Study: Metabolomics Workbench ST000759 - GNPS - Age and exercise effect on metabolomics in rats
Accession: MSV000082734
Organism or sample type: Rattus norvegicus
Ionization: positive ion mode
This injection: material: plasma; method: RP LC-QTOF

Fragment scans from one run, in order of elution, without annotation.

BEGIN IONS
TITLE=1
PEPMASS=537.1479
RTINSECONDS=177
88.1176 65
104.1057 54
148.0661 52
223.0668 132
266.9997 161
281.0528 302
310.9303 56
341.0196 117
355.0692 369
355.0827 60
371.1031 999
372.8438 41
372.9498 218
379.2484 41
416.9100 144
477.3217 92
501.4859 71
519.4404 96
537.1408 233
END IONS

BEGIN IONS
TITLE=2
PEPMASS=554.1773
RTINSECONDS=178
207.0314 93
223.0634 257
266.9992 189
281.0514 194
297.0836 52
355.0707 692
371.1017 999
519.1421 57
537.1501 102
554.1748 301
END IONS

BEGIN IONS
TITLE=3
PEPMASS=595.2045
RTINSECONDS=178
59.0628 217
184.0755 9
414.9453 15
458.0069 11
474.8587 17
490.9267 14
524.4417 12
533.2083 12
534.8555 12
535.1754 15
535.2023 23
542.4799 9
551.1818 12
560.4171 9
560.4506 9
560.4836 66
578.4670 65
595.2026 999
END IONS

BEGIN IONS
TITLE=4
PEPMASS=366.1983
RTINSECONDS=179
88.1129 477
201.0461 119
223.1083 63
279.0933 999
366.2010 403
END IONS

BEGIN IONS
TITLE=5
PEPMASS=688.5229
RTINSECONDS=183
89.0598 13
133.0863 32
177.1104 18
184.0723 32
221.1406 6
227.1279 7
397.2293 9
415.2371 10
459.2832 7
503.3029 135
629.3565 6
671.4822 7
671.5028 15
688.5181 999
END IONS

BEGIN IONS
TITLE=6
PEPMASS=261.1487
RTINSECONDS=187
54.9893 92
88.1159 194
98.9772 999
99.9764 220
140.0003 179
140.9865 98
141.0408 161
159.0272 278
160.0321 139
200.0580 156
201.0619 117
201.1029 156
END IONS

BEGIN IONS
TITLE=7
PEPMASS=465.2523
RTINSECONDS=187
210.1808 46
405.2319 999
430.2604 52
465.2473 243
END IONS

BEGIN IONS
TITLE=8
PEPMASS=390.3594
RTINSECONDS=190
88.1157 117
99.0446 19
100.1115 31
117.0557 20
234.1513 29
262.1676 40
279.1513 42
299.1870 43
313.2714 65
330.2467 410
355.2841 440
355.3008 91
373.3235 24
390.3585 999
END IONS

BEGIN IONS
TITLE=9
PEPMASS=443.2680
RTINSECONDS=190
309.2101 915
323.2260 999
383.2490 297
END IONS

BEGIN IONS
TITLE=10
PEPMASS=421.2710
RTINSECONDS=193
88.1130 125
113.0003 202
169.0263 858
198.9609 52
240.9875 50
256.9615 38
257.0015 220
300.9931 113
309.2145 53
326.0417 44
338.9677 77
338.9873 54
360.9013 47
361.0482 43
421.2765 999
END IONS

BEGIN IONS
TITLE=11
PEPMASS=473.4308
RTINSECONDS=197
88.1132 999
353.2342 40
413.2684 767
473.4331 975
END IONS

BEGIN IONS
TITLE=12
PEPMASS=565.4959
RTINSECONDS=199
88.1133 104
442.3724 77
460.3788 216
478.3903 999
565.4968 745
END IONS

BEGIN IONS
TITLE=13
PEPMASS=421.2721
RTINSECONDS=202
88.1122 131
112.9995 187
153.0566 42
154.9328 56
169.0260 999
198.9553 159
238.9404 52
256.9994 323
257.0400 181
300.9366 117
301.0012 136
314.0110 120
316.9330 100
316.9858 40
325.0527 152
326.0344 61
338.1589 62
338.1797 62
338.9709 197
360.9517 86
361.0509 43
361.1341 43
363.3234 43
402.9099 45
404.1319 45
421.2695 902
END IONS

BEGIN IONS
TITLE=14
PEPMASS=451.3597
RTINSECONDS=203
59.0627 999
60.0661 220
60.0842 223
61.0826 101
61.0926 59
88.1130 61
89.1181 51
149.0238 92
156.0359 40
167.0663 56
368.2050 138
391.0241 85
391.0491 64
391.1852 85
391.2606 43
392.2896 300
393.2635 64
416.3076 88
433.4065 90
END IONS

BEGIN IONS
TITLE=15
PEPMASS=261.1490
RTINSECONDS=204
98.9758 999
99.9790 167
140.0027 382
141.0060 383
158.9956 197
159.0323 267
160.0383 268
201.0229 221
201.0609 253
220.0561 132
220.0980 66
244.1088 70
END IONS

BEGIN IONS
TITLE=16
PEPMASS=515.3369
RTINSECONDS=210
125.1087 17
231.0959 15
336.3362 22
389.3101 17
413.2623 21
414.2751 22
417.2552 21
453.3366 162
455.2198 15
455.3116 50
471.3441 305
480.3729 31
515.3370 999
END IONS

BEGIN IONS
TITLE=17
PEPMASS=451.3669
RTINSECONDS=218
59.0630 999
60.0663 224
60.0831 270
61.0852 43
88.1111 57
89.1168 45
102.1295 75
127.0966 97
149.0190 147
150.0288 87
238.1236 41
261.0034 43
279.1561 69
280.1708 41
280.1994 44
285.0208 45
348.3251 129
364.2333 148
368.1796 51
392.2862 154
416.3378 162
433.3705 137
433.4225 55
434.3068 41
END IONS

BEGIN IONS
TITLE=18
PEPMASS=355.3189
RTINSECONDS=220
59.0654 119
71.0887 130
84.0829 213
88.1102 529
89.1153 146
96.9518 114
102.1318 307
109.1083 121
113.0659 82
123.1248 129
137.1429 91
234.9017 59
255.1392 185
294.9243 66
295.1906 299
295.2948 100
295.3072 688
310.3086 409
313.1751 137
324.3282 999
337.1966 213
338.2393 71
338.3402 604
355.3187 640
END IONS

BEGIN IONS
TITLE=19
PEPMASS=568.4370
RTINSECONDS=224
88.1124 265
184.0750 22
515.4421 17
533.4622 13
568.4340 999
END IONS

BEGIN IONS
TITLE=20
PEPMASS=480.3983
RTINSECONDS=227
88.1126 904
89.1160 313
480.3957 999
END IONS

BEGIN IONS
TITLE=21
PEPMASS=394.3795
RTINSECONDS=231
57.0736 51
58.0790 44
59.0630 999
71.0840 98
72.0901 49
84.0809 67
85.0646 54
88.1136 96
89.0630 107
127.0853 60
133.0874 45
149.0236 737
150.0270 875
151.0284 918
151.0923 179
152.0311 526
167.0341 100
168.0380 189
169.0381 164
170.0417 152
195.1207 212
264.1521 126
281.1661 81
282.1700 139
311.1438 86
311.1690 51
349.3260 145
377.2176 75
377.3178 57
377.3343 293
394.3777 996
END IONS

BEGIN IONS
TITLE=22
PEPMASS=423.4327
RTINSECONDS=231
88.0764 118
88.1139 999
127.0928 57
214.9913 130
215.0312 74
324.3287 320
363.0238 144
405.3911 102
406.2730 76
END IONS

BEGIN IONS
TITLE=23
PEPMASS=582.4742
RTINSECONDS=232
88.1116 139
128.9573 6
427.2988 21
582.4734 999
END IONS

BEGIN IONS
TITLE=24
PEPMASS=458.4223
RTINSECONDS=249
88.1127 999
173.0391 57
286.1685 73
397.2863 91
398.2941 645
428.2879 42
441.3182 42
458.4204 859
END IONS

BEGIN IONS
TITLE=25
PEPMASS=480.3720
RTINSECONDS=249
88.1131 999
89.1160 361
153.0551 52
392.3219 42
420.3572 151
462.3669 116
END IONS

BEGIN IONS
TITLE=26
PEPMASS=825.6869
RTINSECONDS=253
175.1324 73
233.1762 55
291.2164 53
541.3954 999
807.5639 49
808.6525 373
825.6796 831
END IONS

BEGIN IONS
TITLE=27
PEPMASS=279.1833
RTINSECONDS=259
88.1131 116
98.9761 999
149.0232 447
158.9957 361
159.0326 869
201.0460 277
219.0543 181
219.0900 245
END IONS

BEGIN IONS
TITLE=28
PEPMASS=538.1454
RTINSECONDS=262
207.0318 481
223.0631 999
281.0513 874
297.0832 104
299.0605 164
503.1107 86
521.1168 429
538.1461 420
END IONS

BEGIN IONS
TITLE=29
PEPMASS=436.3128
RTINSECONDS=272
113.1323 44
149.0232 861
167.0338 163
261.1491 61
279.1603 128
374.2745 49
376.2892 506
391.2850 999
419.3152 45
END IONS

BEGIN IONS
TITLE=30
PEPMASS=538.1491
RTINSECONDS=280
147.0652 43
207.0328 288
223.0632 664
281.0514 999
297.0835 129
299.0623 108
326.9675 46
400.9843 104
415.0350 85
503.1077 284
521.1199 938
538.1459 478
END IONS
